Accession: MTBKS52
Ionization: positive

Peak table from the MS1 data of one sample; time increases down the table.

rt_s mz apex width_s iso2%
909 632.549 2.2e1 7 -
909 690.632 2.1e1 6 -
909 611.142 1.9e1 4 -
909 614.526 1.6e1 5 -
909 595.553 1.3e1 5 -
910 510.471 3.8e1 8 -
910 548.481 3.4e1 12 -
910 582.176 3.3e1 4 -
910 577.513 2.5e1 10 -
910 672.587 1.9e1 5 -
910 927.151 1.8e1 3 -
910 1013.429 4.4e1 11 -
910 508.454 3.8e1 15 -
910 616.526 3.0e1 5 -
910 546.455 2.7e1 7 -
910 167.985 2.1e1 17 -
910 535.463 1.7e1 4 -
910 435.219 1.6e1 3 -
911 449.236 7.1e1 13 -
911 550.489 4.4e1 14 -
911 582.189 3.5e1 7 -
911 1025.389 2.7e1 9 -
911 609.567 2.3e1 8 -
911 574.490 2.3e1 6 -
911 493.211 1.9e1 4 -
911 113.521 1.7e1 7 -
911 989.431 1.5e1 5 -
911 580.529 4.0e1 7 -
911 687.071 2.9e1 4 -
911 970.496 2.8e1 7 -
911 532.452 2.5e1 7 -
911 715.133 2.5e1 4 -
911 579.520 2.0e1 5 -
912 566.525 4.6e1 11 -
912 618.537 4.1e1 3 -
912 590.510 3.4e1 5 -
912 592.536 3.4e1 6 -
912 512.479 2.9e1 23 -
912 468.247 2.5e1 7 -
912 156.991 2.4e1 9 -
912 146.982 2.4e1 11 -
912 575.507 1.7e1 2 -
912 586.494 1.7e1 3 -
912 633.553 1.6e1 5 -
912 103.962 1.5e1 4 -
913 182.961 5.6e1 17 -
913 976.475 4.2e1 3 -
913 601.380 3.7e1 6 -
913 453.758 3.6e1 12 -
913 609.143 3.2e1 10 -
913 560.467 2.8e1 5 -
913 684.088 2.7e1 11 -
913 619.548 2.0e1 4 -
913 315.257 1.5e1 5 -
913 471.298 4.8e1 5 -
913 564.504 4.6e1 9 -
913 101.511 4.5e1 35 -
913 601.367 4.3e1 4 -
913 650.604 2.8e1 3 -
913 697.107 2.3e1 6 -
913 631.539 1.8e1 5 -
913 678.630 1.7e1 5 -
914 871.423 7.0e1 7 -
914 633.364 6.5e1 4 -
914 186.978 6.2e1 33 -
914 381.193 3.5e1 5 -
914 622.577 3.1e1 4 -
914 100.962 2.7e1 10 -
914 873.402 1.9e1 6 -
914 649.587 1.6e1 6 -
914 993.446 1.6e1 4 -
914 182.188 1.4e1 3 -
914 515.313 5.9e1 10 -
914 482.436 2.8e1 6 -
914 866.460 2.3e1 5 -
914 523.207 2.2e1 3 -
914 484.464 2.1e1 5 -
914 617.537 1.8e1 6 -
915 145.958 5.4e1 17 -
915 453.749 4.6e1 3 -
915 616.365 3.7e1 6 -
915 608.555 3.5e1 5 -
915 969.484 3.2e1 7 -
915 1047.372 1.6e1 5 -
915 702.626 1.5e1 6 -
915 670.114 1.5e1 4 -
915 100.015 6.2e1 33 -
915 530.223 2.8e1 4 -
915 658.577 2.5e1 4 -
915 546.464 2.2e1 4 -
915 674.598 2.1e1 5 -
915 447.224 2.1e1 5 -
915 597.574 1.8e1 8 -
915 286.894 1.6e1 4 -
916 314.262 6.8e1 12 -
916 634.575 3.9e1 6 -
916 582.543 3.5e1 8 -
916 138.982 3.0e1 5 -
916 598.417 1.8e1 6 -
916 600.517 1.7e1 6 -
916 142.990 4.4e1 17 -
916 522.456 3.8e1 14 -
916 296.118 2.7e1 4 -
916 588.494 2.7e1 4 -
916 256.907 1.8e1 6 -
917 266.112 4.5e1 4 -
917 648.585 4.2e1 10 -
917 636.589 3.9e1 5 -
917 664.614 2.9e1 11 -
917 494.782 2.7e1 9 -
917 641.087 2.3e1 5 -
917 605.542 2.0e1 4 -
917 669.117 1.4e1 5 -
917 824.481 4.3e1 7 -
917 607.552 3.5e1 5 -
917 992.474 3.4e1 5 -
917 522.470 3.0e1 5 -
917 526.503 2.9e1 7 -
917 611.134 2.1e1 5 -
918 629.123 2.6e1 3 -
918 498.459 2.4e1 5 -
918 110.020 1.4e1 7 -
918 144.983 5.3e1 22 -
918 524.486 4.7e1 6 -
918 594.554 4.3e1 6 -
918 610.571 3.3e1 11 -
918 591.528 2.9e1 7 -
918 537.478 2.8e1 4 -
918 596.568 2.8e1 3 -
918 600.504 2.4e1 7 -
918 468.421 1.9e1 10 -
919 562.491 5.5e1 9 -
919 223.982 3.9e1 15 -
919 624.583 3.3e1 6 -
919 622.585 3.2e1 5 -
919 974.469 2.4e1 6 -
919 553.518 1.9e1 6 -
919 670.568 1.8e1 4 -
919 659.581 1.4e1 6 -
919 291.605 1.3e1 4 -
919 505.214 3.4e1 4 -
919 245.874 3.1e1 4 -
919 593.522 3.0e1 9 -
919 644.557 2.4e1 10 -
919 569.538 2.0e1 4 -
919 103.960 1.8e1 12 -
920 582.176 5.0e1 3 -
920 554.515 3.0e1 4 -
920 682.102 2.5e1 5 -
920 616.527 2.3e1 3 -
920 992.442 1.8e1 6 -
920 606.541 4.5e1 9 -
920 550.493 4.4e1 7 -
920 620.561 4.2e1 4 -
920 991.452 3.3e1 6 -
920 520.447 2.8e1 3 -
920 967.456 2.8e1 7 -
921 243.878 7.4e1 7 -
921 114.017 2.7e1 33 -
921 647.576 2.5e1 4 -
921 592.214 6.9e1 4 -
921 536.477 5.8e1 10 -
921 526.491 4.1e1 5 -
921 539.501 2.5e1 3 -
921 100.961 2.5e1 6 -
921 589.507 2.1e1 5 -
921 630.553 2.1e1 4 -
921 672.588 2.0e1 3 -
921 702.614 1.5e1 4 -
921 669.102 1.3e1 3 -
922 615.208 7.9e1 3 -
922 138.980 2.9e1 6 -
922 673.375 1.5e1 4 -
922 492.415 1.4e1 3 -
922 617.368 7.7e1 5 -
922 592.541 5.0e1 7 -
922 302.966 3.2e1 4 -
922 662.605 3.2e1 7 -
922 615.361 3.0e1 3 -
922 716.638 1.6e1 5 -
922 679.638 1.2e1 4 -
923 270.269 6.2e1 4 -
923 633.357 5.2e1 5 -
923 588.501 4.0e1 8 -
923 568.531 3.8e1 9 -
923 534.469 3.7e1 12 -
923 646.571 3.1e1 10 -
923 101.968 1.8e1 8 -
923 622.574 5.0e1 6 -
923 634.580 4.7e1 4 -
923 590.519 4.6e1 13 -
923 648.593 3.5e1 5 -
923 638.599 3.4e1 5 -
923 634.369 3.2e1 3 -
923 428.273 2.6e1 4 -
923 967.473 2.3e1 11 -
923 611.567 2.1e1 4 -
923 549.468 2.0e1 4 -
924 427.277 7.8e1 10 -
924 652.602 2.0e1 4 -
924 112.084 1.9e1 5 -
924 185.981 1.5e1 4 -
924 552.510 5.0e1 7 -
924 692.579 4.4e1 3 -
924 494.435 2.8e1 6 -
924 546.458 2.8e1 10 -
924 520.443 2.7e1 4 -
924 663.592 2.1e1 5 -
924 927.145 1.8e1 4 -
925 604.532 5.0e1 8 -
925 580.538 4.7e1 2 -
925 596.557 4.3e1 4 -
925 101.013 3.2e1 11 -
925 666.640 2.7e1 4 -
925 284.903 2.5e1 5 -
925 665.630 1.7e1 6 -
925 758.483 1.6e1 4 -
925 627.551 1.4e1 6 -
925 609.558 2.4e1 6 -
925 182.185 1.3e1 3 -
926 550.489 5.4e1 5 -
926 314.259 4.8e1 8 -
926 660.591 3.9e1 6 -
926 505.222 3.6e1 5 -
926 245.872 3.5e1 6 -
926 542.167 2.7e1 2 -
926 595.549 2.5e1 6 -
926 620.561 4.5e1 4 -
926 165.991 4.3e1 15 -
926 565.512 3.3e1 3 -
926 223.987 2.9e1 6 -
926 672.598 2.8e1 3 -
926 110.025 1.8e1 4 -
926 617.539 1.5e1 3 -
926 582.181 1.4e1 5 -
927 566.521 4.5e1 5 -
927 634.561 4.1e1 3 -
927 563.498 2.4e1 7 -
927 686.602 2.3e1 3 -
927 514.508 1.8e1 3 -
927 680.640 1.7e1 4 -
927 102.135 1.6e1 6 -
927 167.983 1.6e1 4 -
927 592.534 4.4e1 4 -
927 548.471 4.3e1 7 -
927 610.578 3.2e1 4 -
927 528.509 2.9e1 4 -
927 504.427 1.4e1 6 -
928 541.171 6.9e1 4 -
928 644.556 3.0e1 4 -
928 103.963 1.7e1 4 -
928 827.409 1.5e1 3 -
928 301.132 1.5e1 9 -
928 369.275 6.8e1 4 -
928 522.463 5.0e1 10 -
928 576.506 4.7e1 14 -
928 731.371 3.2e1 6 -
928 927.173 2.1e1 8 -
928 589.497 1.8e1 6 -
928 486.467 1.7e1 4 -
929 606.542 5.2e1 6 -
929 223.984 2.9e1 3 -
929 617.528 2.0e1 4 -
929 530.211 1.8e1 5 -
929 758.514 1.3e1 4 -
930 383.250 6.4e1 10 -
930 622.581 6.1e1 4 -
930 586.496 3.3e1 6 -
930 555.528 2.7e1 7 -
930 612.503 2.7e1 5 -
930 572.466 2.0e1 7 -
930 494.778 1.7e1 5 -
930 158.963 1.2e1 6 -
930 646.563 3.7e1 7 -
930 167.988 1.8e1 6 -
930 156.994 1.6e1 5 -
930 639.609 1.5e1 6 -
931 529.214 6.8e1 7 -
931 550.502 6.4e1 6 -
931 610.569 4.2e1 5 -
931 498.469 3.8e1 11 -
931 617.368 3.4e1 4 -
931 678.640 2.9e1 7 -
931 597.572 2.5e1 10 -
931 532.444 2.3e1 4 -
931 670.581 2.0e1 6 -
931 645.551 1.5e1 4 -
932 243.877 5.9e1 4 -
932 602.519 4.7e1 12 -
932 638.601 3.8e1 4 -
932 658.571 3.2e1 11 -
932 647.578 2.5e1 10 -
932 182.963 4.5e1 6 -
932 496.454 3.1e1 12 -
932 553.501 2.7e1 6 -
932 927.155 1.5e1 5 -
932 406.312 1.3e1 7 -
933 592.538 5.2e1 3 -
933 596.567 5.0e1 6 -
933 567.521 3.1e1 10 -
933 245.876 2.7e1 5 -
933 317.273 2.4e1 3 -
933 606.553 5.3e1 5 -
933 622.570 5.1e1 9 -
933 541.164 4.0e1 6 -
933 662.609 3.9e1 2 -
933 632.566 3.8e1 6 -
933 675.613 2.2e1 3 -
933 715.121 1.9e1 4 -
933 497.447 1.5e1 4 -
934 540.508 5.4e1 22 -
934 636.588 5.1e1 6 -
934 646.575 3.7e1 4 -
934 142.992 3.2e1 16 -
934 485.248 2.3e1 6 -
934 103.963 2.1e1 3 -
934 539.174 1.4e1 4 -
934 536.471 5.9e1 4 -
934 594.549 5.8e1 17 -
934 660.585 3.5e1 8 -
934 664.618 3.2e1 3 -
934 413.252 2.9e1 4 -
934 484.444 2.2e1 5 -
934 494.776 2.2e1 4 -
935 564.508 6.6e1 6 -
935 588.499 3.9e1 11 -
935 600.504 3.0e1 3 -
935 623.573 2.9e1 6 -
935 453.752 2.7e1 6 -
935 182.191 1.6e1 7 -
935 562.495 5.5e1 12 -
935 167.985 1.3e1 4 -
936 529.221 6.0e1 3 -
936 568.537 5.4e1 12 -
936 622.582 4.8e1 4 -
936 182.959 4.4e1 19 -
936 548.468 3.9e1 5 -
936 616.524 3.8e1 7 -
936 589.505 2.6e1 5 -
936 102.132 1.5e1 5 -
936 215.119 1.4e1 3 -
936 243.880 4.9e1 4 -
936 508.454 3.3e1 4 -
936 673.584 2.1e1 8 -
937 140.995 6.8e1 23 -
937 674.598 3.9e1 15 -
937 579.526 3.2e1 8 -
937 101.513 2.7e1 4 -
937 543.151 2.5e1 4 -
937 471.327 2.0e1 4 -
937 538.493 6.8e1 44 -
937 608.563 5.6e1 9 -
937 610.583 4.7e1 11 -
937 526.491 3.6e1 4 -
937 638.603 3.6e1 4 -
937 563.496 2.8e1 5 -
937 549.470 2.4e1 10 -
937 686.613 2.3e1 7 -
938 593.231 5.9e1 4 -
938 581.532 3.2e1 14 -
938 640.529 3.0e1 3 -
938 498.468 2.8e1 7 -
938 496.269 2.5e1 3 -
938 794.512 1.8e1 6 -
938 810.536 1.6e1 4 -
938 799.463 7.0e1 12 -
938 552.500 6.4e1 8 -
938 633.367 6.1e1 5 -
938 660.582 4.7e1 6 -
938 582.554 4.3e1 5 -
938 145.956 4.0e1 20 -
938 644.556 3.7e1 8 -
938 520.452 3.6e1 3 -
938 649.589 2.9e1 16 -
938 605.543 2.5e1 4 -
938 484.452 2.5e1 4 -
938 485.257 2.1e1 6 -
939 615.360 6.5e1 4 -
939 243.877 5.5e1 5 -
939 529.211 5.3e1 15 -
939 338.325 5.1e1 3 -
939 649.369 4.5e1 3 -
939 630.551 3.5e1 3 -
939 619.551 3.2e1 8 -
939 631.544 2.7e1 5 -
939 677.611 2.1e1 5 -
939 509.446 2.0e1 10 -
939 382.225 1.9e1 3 -
939 525.487 1.7e1 6 -
939 720.663 1.3e1 5 -
939 508.449 3.2e1 3 -
939 181.117 2.0e1 4 -
939 114.019 1.8e1 7 -
940 624.581 4.8e1 11 -
940 574.499 3.7e1 5 -
940 101.013 2.8e1 5 -
940 555.518 2.6e1 3 -
940 101.510 2.3e1 11 -
940 632.350 1.6e1 6 -
940 678.627 4.1e1 4 -
